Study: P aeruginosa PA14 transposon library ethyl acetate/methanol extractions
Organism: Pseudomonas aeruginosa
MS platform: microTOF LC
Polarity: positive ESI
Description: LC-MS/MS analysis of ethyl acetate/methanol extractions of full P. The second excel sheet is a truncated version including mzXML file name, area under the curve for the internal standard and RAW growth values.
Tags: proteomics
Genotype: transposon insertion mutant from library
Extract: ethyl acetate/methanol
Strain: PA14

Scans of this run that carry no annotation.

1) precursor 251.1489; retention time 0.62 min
94.053 4.8, 95.057 6.6, 98.060 7.0, 110.071 18.8, 111.073 4.8, 119.044 7.3, 125.073 5.2, 136.082 4.1, 153.066 4.6, 167.115 26.1, 178.131 32.3, 180.076 5.6, 194.128 10.6, 195.112 100.0, 212.975 4.8, 234.946 16.6, 248.944 5.6, 251.152 8.1

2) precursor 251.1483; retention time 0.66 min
70.063 5.6, 83.063 5.4, 98.061 9.7, 101.026 5.4, 110.060 7.3, 125.068 18.1, 135.064 5.4, 156.013 6.3, 167.117 26.8, 178.130 6.0, 180.923 9.9, 183.107 7.6, 194.118 5.8, 195.112 100.0, 217.077 7.3, 223.167 6.9, 234.948 17.1, 249.135 8.2

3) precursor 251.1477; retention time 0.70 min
72.078 7.0, 84.042 8.8, 95.063 8.8, 98.069 6.5, 110.067 15.1, 111.073 7.3, 122.095 6.0, 125.067 8.0, 167.122 16.1, 173.105 7.5, 178.139 9.0, 179.136 6.8, 184.057 6.3, 195.111 100.0, 216.946 6.5, 223.111 8.5, 234.953 14.3, 238.083 7.3

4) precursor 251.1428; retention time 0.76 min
98.060 15.4, 110.074 4.9, 111.073 6.8, 135.109 8.1, 141.011 7.7, 154.069 7.0, 157.114 5.8, 167.116 18.3, 194.128 7.9, 195.112 100.0, 195.938 4.0, 198.930 7.0, 209.141 7.5, 216.933 6.8, 232.131 6.2, 234.927 5.8, 235.132 6.0, 249.126 6.8

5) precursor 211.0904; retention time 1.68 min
82.055 13.1, 98.056 18.1, 107.046 16.9, 110.081 17.5, 114.096 18.8, 133.079 20.0, 141.109 11.9, 167.072 18.8, 168.067 78.2, 169.075 18.8, 174.988 15.0, 181.069 21.3, 182.082 30.0, 183.088 75.6, 189.072 22.5, 196.062 100.0

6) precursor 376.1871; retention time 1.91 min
125.069 32.1, 126.078 11.0, 153.103 27.0, 154.103 12.5, 156.093 9.6, 181.098 51.7, 183.147 10.3, 185.106 10.5, 193.130 13.7, 218.080 9.1, 229.153 97.1, 230.164 10.5, 239.140 43.6, 240.143 10.3, 267.136 15.7, 294.181 24.8, 312.193 100.0, 313.189 30.9

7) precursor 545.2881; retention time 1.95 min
181.104 25.3, 187.071 13.8, 215.140 50.9, 229.126 17.1, 230.113 75.0, 231.097 16.5, 235.091 13.8, 244.129 100.0, 245.132 13.8, 271.131 15.9, 283.110 22.1, 298.171 19.7, 304.133 10.3, 310.116 12.6, 332.156 20.0, 333.139 13.5, 343.186 10.3, 430.171 16.2

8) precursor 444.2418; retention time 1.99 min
97.062 5.1, 118.086 5.1, 130.049 9.6, 147.075 23.0, 173.126 32.7, 186.157 5.8, 199.112 8.8, 213.130 6.7, 227.102 9.6, 231.099 16.6, 241.083 7.2, 244.130 100.0, 245.124 16.6, 253.126 5.5, 256.106 5.2, 263.110 8.8, 278.145 5.1, 328.149 8.4

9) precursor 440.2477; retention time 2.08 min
70.069 7.2, 116.068 13.9, 150.053 6.7, 167.084 13.7, 171.079 9.5, 181.097 14.9, 183.146 20.8, 184.116 17.9, 195.080 9.5, 196.057 27.4, 211.153 16.4, 212.103 100.0, 213.105 21.7, 229.154 28.4, 230.115 15.4, 239.137 11.6, 325.181 11.6, 327.168 41.5

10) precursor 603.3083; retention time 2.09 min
147.075 12.6, 169.133 16.9, 170.055 7.7, 197.129 27.3, 198.126 6.9, 229.153 6.2, 233.132 7.6, 244.128 100.0, 245.131 17.1, 261.124 17.9, 358.164 5.7, 360.186 11.9, 407.187 14.3, 408.187 7.7, 457.241 6.9, 461.226 6.7, 489.236 8.5, 504.247 9.9

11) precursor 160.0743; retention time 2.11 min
77.037 5.7, 90.041 3.5, 91.054 2.9, 92.047 6.4, 95.049 2.3, 115.059 2.6, 116.052 2.3, 117.057 10.5, 118.062 8.4, 119.072 3.4, 130.065 5.7, 132.082 4.3, 145.051 5.6, 146.097 2.6, 158.066 1.8, 160.075 100.0

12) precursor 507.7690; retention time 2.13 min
110.070 27.2, 155.095 17.1, 169.128 15.9, 192.091 13.8, 200.070 12.9, 213.124 24.9, 217.118 100.0, 218.115 18.9, 246.117 12.0, 266.129 27.5, 267.107 12.3, 300.144 26.6, 314.175 45.8, 315.169 33.8, 328.179 15.3, 363.177 40.1, 474.199 12.9, 491.225 17.7
